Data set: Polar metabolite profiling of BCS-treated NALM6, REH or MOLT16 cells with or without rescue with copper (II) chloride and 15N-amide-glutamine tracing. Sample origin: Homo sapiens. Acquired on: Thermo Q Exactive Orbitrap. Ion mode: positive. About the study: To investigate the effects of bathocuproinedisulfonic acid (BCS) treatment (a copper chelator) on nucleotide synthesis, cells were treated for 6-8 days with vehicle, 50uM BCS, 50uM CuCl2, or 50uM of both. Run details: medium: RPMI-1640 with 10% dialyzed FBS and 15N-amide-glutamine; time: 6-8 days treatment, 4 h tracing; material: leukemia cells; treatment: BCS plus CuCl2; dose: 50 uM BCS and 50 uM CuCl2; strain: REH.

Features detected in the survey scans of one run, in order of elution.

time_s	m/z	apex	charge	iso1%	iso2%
496	245.112	2.0e5	-	-	-
496	426.096	2.0e5	-	-	-
496	163.072	1.8e5	-	-	-
496	420.318	1.3e5	-	-	-
497	160.061	8.2e5	-	-	-
497	286.102	6.0e5	-	-	-
497	171.040	4.4e5	-	-	-
497	269.076	3.7e5	-	-	-
497	318.091	2.8e5	-	-	-
497	291.118	2.2e5	-	-	-
497	359.038	2.1e5	-	-	-
497	264.107	2.0e5	-	-	-
497	329.004	1.5e5	-	-	-
497	395.052	1.5e5	-	-	-
497	549.094	1.4e5	-	-	-
497	169.050	1.4e5	-	-	-
497	128.144	1.3e5	-	-	-
497	327.007	1.2e5	-	-	-
498	180.087	7.7e5	-	-	-
498	295.112	5.3e5	-	-	-
498	272.087	4.8e5	-	-	-
498	332.108	3.5e5	-	-	-
498	129.066	2.8e5	-	-	-
498	373.122	2.7e5	-	-	-
498	306.013	2.5e5	-	-	-
498	454.118	2.3e5	-	-	-
498	238.082	2.1e5	-	-	-
498	151.050	2.0e5	-	-	-
498	248.123	1.8e5	-	-	-
498	88.039	1.7e5	-	-	-
498	502.121	1.6e5	-	-	-
498	333.059	1.5e5	-	-	-
500	304.113	9.3e5	-	-	-
500	143.045	6.7e5	-	-	-
500	472.109	6.3e5	-	-	-
500	303.048	5.9e5	-	-	-
500	305.001	4.8e5	-	-	-
500	399.086	4.7e5	-	-	-
500	262.102	3.9e5	-	-	-
500	298.093	3.8e5	-	-	-
500	112.039	3.6e5	-	-	-
500	500.105	3.2e5	-	-	-
500	181.060	2.9e5	-	-	-
500	438.099	2.4e5	-	-	-
500	326.087	2.3e5	-	-	-
500	231.110	2.2e5	-	-	-
500	334.112	2.1e5	-	-	-
500	300.993	2.1e5	-	-	-
500	269.039	2.1e5	-	-	-
500	572.116	1.8e5	-	-	-
500	407.128	1.7e5	-	-	-
500	361.086	1.3e5	-	-	-
501	199.072	4.9e5	-	-	-
501	331.043	3.7e5	-	-	-
501	320.096	3.3e5	-	-	-
501	383.091	2.9e5	-	-	-
501	177.088	1.9e5	-	-	-
501	177.051	1.7e5	-	-	-
501	386.118	1.5e5	-	-	-
501	188.092	1.4e5	-	-	-
501	302.051	1.4e5	-	-	-
501	194.118	1.4e5	-	-	-
501	163.112	1.2e5	-	-	-
501	88.022	1.1e5	-	-	-
503	190.071	7.9e5	-	-	-
503	315.080	5.7e5	-	-	-
503	666.130	4.7e5	-	-	-
503	241.082	3.2e5	-	-	-
503	332.060	2.9e5	-	-	-
503	332.096	2.8e5	-	-	-
503	344.993	1.7e5	-	-	-
503	315.118	1.3e5	-	-	-
503	408.132	1.3e5	-	-	-
504	319.123	8.2e5	-	-	-
504	290.097	3.0e5	-	-	-
504	192.121	2.1e5	-	-	-
504	249.060	1.9e5	-	-	-
504	528.120	1.2e5	-	-	-
506	195.062	3.2e5	-	-	-
506	358.054	2.4e5	-	-	-
506	380.117	2.3e5	-	-	-
506	356.108	1.4e5	-	-	-
507	192.043	6.7e5	-	-	-
507	216.087	5.4e5	-	-	-
507	463.118	3.5e5	-	-	-
507	550.116	3.3e5	-	-	-
507	322.104	2.9e5	-	-	-
507	178.035	1.8e5	-	-	-
509	381.052	7.0e5	-	-	-
509	410.082	5.3e5	-	-	-
509	236.014	4.0e5	-	-	-
509	397.072	3.0e5	-	-	-
509	192.039	2.9e5	-	-	-
509	231.061	1.8e5	-	-	-
509	381.038	1.8e5	-	-	-
509	349.075	1.7e5	-	-	-
510	140.034	4.5e5	-	-	-
510	280.102	3.1e5	-	-	-
510	349.086	3.1e5	-	-	-
510	336.072	3.0e5	-	-	-
510	147.040	2.5e5	-	-	-
510	146.165	2.3e5	-	-	-
510	451.118	2.2e5	-	-	-
510	374.118	1.9e5	-	-	-
510	663.451	1.9e5	-	-	-
510	513.120	1.7e5	-	-	-
510	330.080	1.4e5	-	-	-
510	416.082	1.4e5	-	-	-
510	129.102	1.1e5	-	-	-
512	261.071	8.5e5	-	-	-
512	288.070	7.7e5	-	-	-
512	333.092	6.3e5	-	-	-
512	204.050	5.0e5	-	-	-
512	193.048	3.7e5	-	-	-
512	168.012	2.8e5	-	-	-
512	200.056	2.6e5	-	-	-
512	339.101	2.5e5	-	-	-
512	270.060	2.3e5	-	-	-
512	160.024	2.2e5	-	-	-
512	407.020	1.8e5	-	-	-
512	379.085	1.7e5	-	-	-
512	345.091	1.6e5	-	-	-
512	230.006	1.6e5	-	-	-
513	302.097	8.5e5	-	-	-
513	260.076	7.4e5	-	-	-
513	265.102	7.1e5	-	-	-
513	318.080	7.0e5	-	-	-
513	262.091	6.7e5	-	-	-
513	227.066	5.9e5	-	-	-
513	291.051	5.4e5	-	-	-
513	228.062	5.2e5	-	-	-
513	285.071	4.4e5	-	-	-
513	357.071	4.0e5	-	-	-
513	158.045	3.7e5	-	-	-
513	337.030	3.7e5	-	-	-
513	345.102	3.5e5	-	-	-
513	231.030	3.1e5	-	-	-
513	227.102	2.6e5	-	-	-
513	563.110	2.5e5	-	-	-
513	378.101	2.4e5	-	-	-
513	372.138	2.3e5	-	-	-
513	313.033	2.1e5	-	-	-
513	513.146	2.0e5	-	-	-
513	146.981	2.0e5	-	-	-
513	284.096	1.9e5	-	-	-
513	267.118	1.9e5	-	-	-
513	337.075	1.9e5	-	-	-
513	229.043	1.7e5	-	-	-
513	345.060	1.7e5	-	-	-
513	393.113	1.7e5	-	-	-
513	155.034	1.6e5	-	-	-
513	310.110	1.5e5	-	-	-
513	119.082	1.5e5	-	-	-
513	346.123	1.4e5	-	-	-
514	346.056	5.9e5	-	-	-
514	128.034	5.4e5	-	-	-
514	433.090	5.3e5	-	-	-
514	415.079	5.2e5	-	-	-
514	255.060	5.2e5	-	-	-
514	464.083	5.1e5	-	-	-
514	176.056	4.9e5	-	-	-
514	239.139	4.7e5	-	-	-
514	218.066	4.6e5	-	-	-
514	469.038	4.5e5	-	-	-
514	243.060	4.4e5	-	-	-
514	368.038	4.4e5	-	-	-
514	344.057	3.6e5	-	-	-
514	286.054	3.5e5	-	-	-
514	118.050	3.4e5	-	-	-
514	363.082	3.4e5	-	-	-
514	308.077	3.4e5	-	-	-
514	186.040	3.2e5	-	-	-
514	335.107	3.1e5	-	-	-
514	144.029	3.1e5	-	-	-
514	234.061	2.9e5	-	-	-
514	126.055	2.7e5	-	-	-
514	401.068	2.6e5	-	-	-
514	234.076	2.6e5	-	-	-
514	301.052	2.5e5	-	-	-
514	354.101	2.3e5	-	-	-
514	345.041	2.2e5	-	-	-
514	362.107	1.9e5	-	-	-
514	180.051	1.9e5	-	-	-
514	248.016	1.8e5	-	-	-
514	301.065	1.5e5	-	-	-
514	233.026	1.4e5	-	-	-
514	334.075	1.4e5	-	-	-
516	316.063	7.2e5	-	-	-
516	175.072	7.1e5	-	-	-
516	239.066	6.6e5	-	-	-
516	364.067	4.7e5	-	-	-
516	183.077	4.0e5	-	-	-
516	456.070	3.5e5	-	-	-
516	129.018	3.4e5	-	-	-
516	291.068	3.4e5	-	-	-
516	404.128	3.1e5	-	-	-
516	189.051	2.8e5	-	-	-
516	272.039	2.5e5	-	-	-
516	392.117	2.4e5	-	-	-
516	386.048	2.3e5	-	-	-
516	207.061	2.3e5	-	-	-
516	347.040	2.2e5	-	-	-
516	182.045	2.0e5	-	-	-
516	401.212	2.0e5	-	-	-
516	352.086	1.8e5	-	-	-
516	146.048	1.8e5	-	-	-
516	166.084	1.7e5	-	-	-
516	407.080	1.7e5	-	-	-
516	276.195	1.5e5	-	-	-
516	135.055	1.4e5	-	-	-
517	719.054	9.5e5	-	-	-
517	336.052	8.0e5	-	-	-
517	146.045	7.5e5	-	-	-
517	273.071	5.5e5	-	-	-
517	147.077	4.6e5	-	-	-
517	184.024	4.5e5	-	-	-
517	285.045	4.5e5	-	-	-
517	497.059	4.3e5	-	-	-
517	391.052	4.2e5	-	-	-
517	292.065	4.0e5	-	-	-
517	297.068	3.4e5	-	-	-
517	260.086	3.3e5	-	-	-
517	369.022	3.2e5	-	-	-
517	157.013	3.1e5	-	-	-
517	721.051	2.7e5	-	-	-
517	442.058	2.6e5	-	-	-
517	228.050	2.4e5	-	-	-
517	375.090	2.2e5	-	-	-
517	256.263	2.0e5	-	-	-
517	352.122	2.0e5	-	-	-
517	143.057	1.9e5	-	-	-
517	202.091	1.9e5	-	-	-
517	274.055	1.9e5	-	-	-
517	342.101	1.8e5	-	-	-
517	124.039	1.8e5	-	-	-
517	347.070	1.6e5	-	-	-
517	314.097	1.4e5	-	-	-
519	444.055	8.7e5	-	-	-
519	206.102	7.9e5	-	-	-
519	446.052	7.6e5	-	-	-
519	349.122	7.0e5	-	-	-
519	292.113	6.5e5	-	-	-
519	342.042	5.5e5	-	-	-
519	177.044	5.4e5	-	-	-
519	499.056	5.4e5	-	-	-
519	707.071	5.3e5	-	-	-
519	448.049	5.2e5	-	-	-
519	501.054	5.2e5	-	-	-
519	179.041	4.2e5	-	-	-
519	393.049	3.8e5	-	-	-
519	347.057	3.5e5	-	-	-
519	338.097	3.4e5	-	-	-
519	405.113	3.2e5	-	-	-
519	103.058	3.1e5	-	-	-
519	205.082	3.0e5	-	-	-
519	154.050	2.9e5	-	-	-
519	332.145	2.5e5	-	-	-
519	351.102	2.5e5	-	-	-
519	375.197	2.2e5	-	-	-
519	340.076	2.0e5	-	-	-
519	167.034	1.9e5	-	-	-
519	287.042	1.9e5	-	-	-
519	420.318	1.8e5	-	-	-
519	338.340	1.8e5	-	-	-
519	365.117	1.7e5	-	-	-
519	166.098	1.6e5	-	-	-
519	312.091	1.6e5	-	-	-
519	150.128	1.4e5	-	-	-
519	238.082	1.4e5	-	-	-
520	132.060	6.6e5	-	-	-
520	124.073	4.5e5	-	-	-
520	411.120	3.1e5	-	-	-
520	170.045	2.7e5	-	-	-
520	310.124	2.7e5	-	-	-
520	194.085	2.5e5	-	-	-
520	218.113	2.1e5	-	-	-
520	384.102	1.9e5	-	-	-
520	174.998	1.8e5	-	-	-
520	128.071	1.8e5	-	-	-
520	276.118	1.6e5	-	-	-
522	114.055	7.2e5	-	-	-
522	197.056	6.9e5	-	-	-
522	106.086	3.9e5	-	-	-
522	111.019	3.3e5	-	-	-
522	410.071	2.5e5	-	-	-
523	301.101	3.3e5	-	-	-
523	111.092	2.0e5	-	-	-
523	227.183	1.9e5	-	-	-
523	388.113	1.7e5	-	-	-
523	394.132	1.3e5	-	-	-
523	313.142	1.2e5	-	-	-
525	362.082	5.2e5	-	-	-
525	203.057	3.3e5	-	-	-
525	371.040	2.5e5	-	-	-
525	149.035	2.2e5	-	-	-
525	454.119	1.4e5	-	-	-
526	133.063	3.9e5	-	-	-
526	258.131	2.7e5	-	-	-
526	241.022	1.7e5	-	-	-
526	307.038	1.4e5	-	-	-
526	71.072	1.1e5	-	-	-
528	141.999	7.5e5	-	-	-
528	337.086	3.6e5	-	-	-
528	364.097	3.3e5	-	-	-
528	123.989	2.7e5	-	-	-
528	424.144	2.6e5	-	-	-
528	86.096	2.4e5	-	-	-
528	499.216	1.9e5	-	-	-
528	461.358	1.5e5	-	-	-
528	133.072	1.5e5	-	-	-
528	160.133	1.3e5	-	-	-
528	457.303	1.2e5	-	-	-
529	135.096	5.5e5	-	-	-
529	284.105	3.8e5	-	-	-
529	98.984	3.7e5	-	-	-
529	294.109	3.0e5	-	-	-
529	213.048	2.5e5	-	-	-
529	121.040	1.9e5	-	-	-
529	150.027	1.4e5	-	-	-
529	281.139	1.0e5	-	-	-
530	259.107	7.9e5	-	-	-
530	256.104	5.7e5	-	-	-
530	322.123	5.5e5	-	-	-
530	314.107	5.3e5	-	-	-
530	251.123	5.0e5	-	-	-
530	432.142	4.1e5	-	-	-
530	71.073	3.4e5	-	-	-
530	159.077	3.3e5	-	-	-
530	199.060	3.1e5	-	-	-
530	113.035	2.6e5	-	-	-
530	288.054	2.2e5	-	-	-
530	296.064	2.0e5	-	-	-
530	212.165	1.9e5	-	-	-
530	635.035	1.5e5	-	-	-
530	236.124	1.4e5	-	-	-
530	355.022	1.3e5	-	-	-
530	409.116	9.9e4	-	-	-
532	104.107	8.2e5	-	-	-
532	319.062	5.9e5	-	-	-
532	293.010	2.9e5	-	-	-
532	363.069	2.8e5	-	-	-
532	211.019	2.0e5	-	-	-
532	255.096	1.9e5	-	-	-
532	244.092	1.9e5	-	-	-
532	306.099	1.7e5	-	-	-
532	166.063	1.4e5	-	-	-
532	329.004	1.4e5	-	-	-
532	358.113	1.4e5	-	-	-
532	347.107	8.7e4	-	-	-
532	200.056	8.3e4	-	-	-
533	405.208	3.9e5	-	-	-
533	258.001	3.7e5	-	-	-
533	666.130	2.7e5	-	-	-
533	393.101	2.1e5	-	-	-
533	286.053	2.1e5	-	-	-
533	356.070	2.0e5	-	-	-
533	252.120	1.6e5	-	-	-
533	163.133	1.4e5	-	-	-
533	297.056	1.3e5	-	-	-
533	431.146	1.1e5	-	-	-
535	293.086	8.7e5	-	-	-
535	129.066	7.7e5	-	-	-
535	275.076	6.0e5	1	15	-
535	386.118	1.9e5	-	-	-
535	345.091	1.5e5	-	-	-
535	407.128	1.5e5	-	-	-
535	358.072	1.3e5	-	-	-
535	295.084	9.5e4	-	-	-
536	380.081	7.4e5	-	-	-
536	395.014	3.1e5	-	-	-
536	207.098	2.4e5	-	-	-
536	282.081	2.2e5	-	-	-
536	258.216	2.2e5	-	-	-
536	361.086	2.0e5	-	-	-
536	722.507	1.5e5	-	-	-
536	406.097	1.3e5	-	-	-
536	284.076	1.3e5	-	-	-
536	192.070	1.1e5	-	-	-
538	223.092	4.5e5	-	-	-
538	315.068	2.3e5	-	-	-
538	285.104	2.2e5	-	-	-
538	300.070	2.1e5	-	-	-
538	187.072	1.9e5	-	-	-
538	198.186	1.6e5	-	-	-
538	212.103	1.2e5	-	-	-
538	317.096	1.1e5	-	-	-
538	350.107	1.0e5	-	-	-
538	297.134	8.8e4	-	-	-
538	228.050	8.0e4	-	-	-
538	246.108	7.6e4	-	-	-
539	408.112	5.5e5	-	-	-
539	164.085	5.3e5	-	-	-
539	123.040	3.2e5	-	-	-
539	281.096	2.4e5	-	-	-
539	119.045	2.0e5	-	-	-
539	343.075	1.7e5	-	-	-
539	417.113	1.7e5	-	-	-
539	429.124	1.4e5	-	-	-
539	177.087	1.4e5	-	-	-
539	165.066	1.3e5	-	-	-
